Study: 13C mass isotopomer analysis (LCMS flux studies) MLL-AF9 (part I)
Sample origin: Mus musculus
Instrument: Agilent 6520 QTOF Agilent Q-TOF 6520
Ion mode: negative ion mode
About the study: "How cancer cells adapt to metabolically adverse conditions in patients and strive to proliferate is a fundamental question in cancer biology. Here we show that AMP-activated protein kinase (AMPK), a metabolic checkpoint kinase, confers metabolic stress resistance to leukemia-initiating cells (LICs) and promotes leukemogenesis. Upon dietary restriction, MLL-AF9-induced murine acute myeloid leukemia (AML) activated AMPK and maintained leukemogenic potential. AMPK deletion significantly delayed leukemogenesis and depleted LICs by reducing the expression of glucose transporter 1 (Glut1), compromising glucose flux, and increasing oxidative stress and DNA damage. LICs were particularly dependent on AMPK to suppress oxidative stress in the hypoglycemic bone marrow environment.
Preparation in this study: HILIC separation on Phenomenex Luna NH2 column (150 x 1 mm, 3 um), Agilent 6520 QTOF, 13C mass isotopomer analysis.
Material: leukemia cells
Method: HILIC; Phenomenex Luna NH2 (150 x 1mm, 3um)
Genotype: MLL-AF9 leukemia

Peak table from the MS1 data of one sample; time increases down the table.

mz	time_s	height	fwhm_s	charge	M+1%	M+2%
808.577	557	1.3e3	45	-	-	-
840.403	558	2.4e3	29	-	-	-
821.629	558	2.1e3	104	-	-	-
863.588	558	1.5e3	14	-	-	-
763.567	559	2.3e3	77	-	-	-
773.523	559	1.5e3	82	-	-	-
314.904	559	1.3e3	29	-	-	-
178.051	560	3.1e3	24	-	-	-
674.485	560	1.7e3	37	-	-	-
571.495	560	1.3e3	95	-	-	-
317.096	561	1.5e3	38	-	-	-
401.045	562	1.6e3	25	-	-	-
465.140	563	3.2e3	14	-	-	-
745.548	563	2.2e3	49	-	-	-
230.114	563	1.7e3	32	-	-	-
129.087	563	1.4e3	17	-	-	-
152.995	563	1.4e3	16	-	-	-
263.052	565	1.5e3	46	-	-	-
321.076	566	1.2e3	21	-	-	-
130.042	567	2.2e3	33	-	-	-
545.200	567	1.1e3	14	-	-	-
509.224	568	1.7e3	31	-	-	-
874.371	568	1.6e3	38	-	-	-
293.175	568	1.2e3	75	-	-	-
657.571	569	1.1e3	13	-	-	-
290.063	570	1.1e3	7	-	-	-
868.408	571	3.3e3	40	-	-	-
95.025	571	2.3e3	24	-	-	-
466.147	571	1.9e3	11	-	-	-
445.223	571	1.6e3	7	-	-	-
189.087	571	1.6e3	23	-	-	-
70.030	572	2.6e3	18	-	-	-
189.004	572	2.4e3	23	-	-	-
523.112	572	1.3e3	48	-	-	-
317.091	572	1.2e3	14	-	-	-
164.037	574	2.6e3	33	-	-	-
283.263	574	2.6e3	221	-	-	-
229.083	574	1.5e3	28	-	-	-
766.551	574	1.4e3	10	-	-	-
328.034	575	1.1e3	19	-	-	-
869.411	576	1.7e3	33	-	-	-
289.061	577	1.8e3	29	-	-	-
146.049	578	3.0e3	26	-	-	-
444.233	578	1.2e3	23	-	-	-
194.039	579	3.8e3	33	-	-	-
466.136	579	1.7e3	7	-	-	-
822.613	579	1.6e3	10	-	-	-
192.958	579	1.3e3	18	-	-	-
443.233	580	2.4e3	31	-	-	-
998.480	580	1.9e3	39	-	-	-
171.137	580	1.6e3	50	-	-	-
423.093	581	2.1e3	148	-	-	-
332.088	581	1.3e3	32	-	-	-
465.148	582	2.8e3	6	-	-	-
390.129	582	1.7e3	33	-	-	-
401.041	582	1.5e3	27	-	-	-
141.016	582	1.5e3	60	-	-	-
274.051	583	4.0e3	168	-	-	-
195.034	583	1.9e3	39	-	-	-
276.049	583	1.7e3	71	-	-	-
185.056	583	1.2e3	30	-	-	-
193.044	584	1.4e3	14	-	-	-
189.084	584	1.2e3	18	-	-	-
344.141	584	1.2e3	9	-	-	-
311.163	584	1.2e3	18	-	-	-
176.046	584	1.2e3	52	-	-	-
330.081	585	2.5e3	39	-	-	-
328.030	585	1.2e3	14	-	-	-
347.089	586	2.4e3	100	-	-	-
445.224	586	1.4e3	19	-	-	-
235.180	586	1.3e3	147	-	-	-
422.113	586	1.2e3	13	-	-	-
316.063	587	1.8e3	104	-	-	-
431.173	587	1.3e3	45	-	-	-
697.175	588	1.3e3	64	-	-	-
503.093	589	2.7e3	9	-	-	-
173.058	589	1.5e3	13	-	-	-
425.097	589	1.2e3	16	-	-	-
515.275	590	1.5e3	88	-	-	-
699.496	590	1.2e3	66	-	-	-
344.145	590	1.2e3	6	-	-	-
248.043	591	2.3e3	78	-	-	-
261.056	592	3.1e3	200	-	-	-
836.543	592	2.4e3	54	1	70	-
391.287	592	2.1e3	128	-	-	-
256.059	593	3.3e3	18	-	-	-
203.066	593	2.7e3	30	-	-	-
281.113	593	1.3e3	32	-	-	-
425.091	593	1.3e3	37	-	-	-
332.090	593	1.2e3	11	-	-	-
283.068	593	1.1e3	18	-	-	-
188.076	594	1.4e3	19	-	-	-
111.019	594	1.2e3	25	-	-	-
450.104	594	1.1e3	18	-	-	-
271.155	595	1.4e3	123	-	-	-
218.087	596	1.2e3	17	-	-	-
290.066	596	1.1e3	26	-	-	-
198.954	597	2.3e3	23	-	-	-
326.034	597	2.2e3	80	-	-	-
626.251	597	1.4e3	10	1	56	-
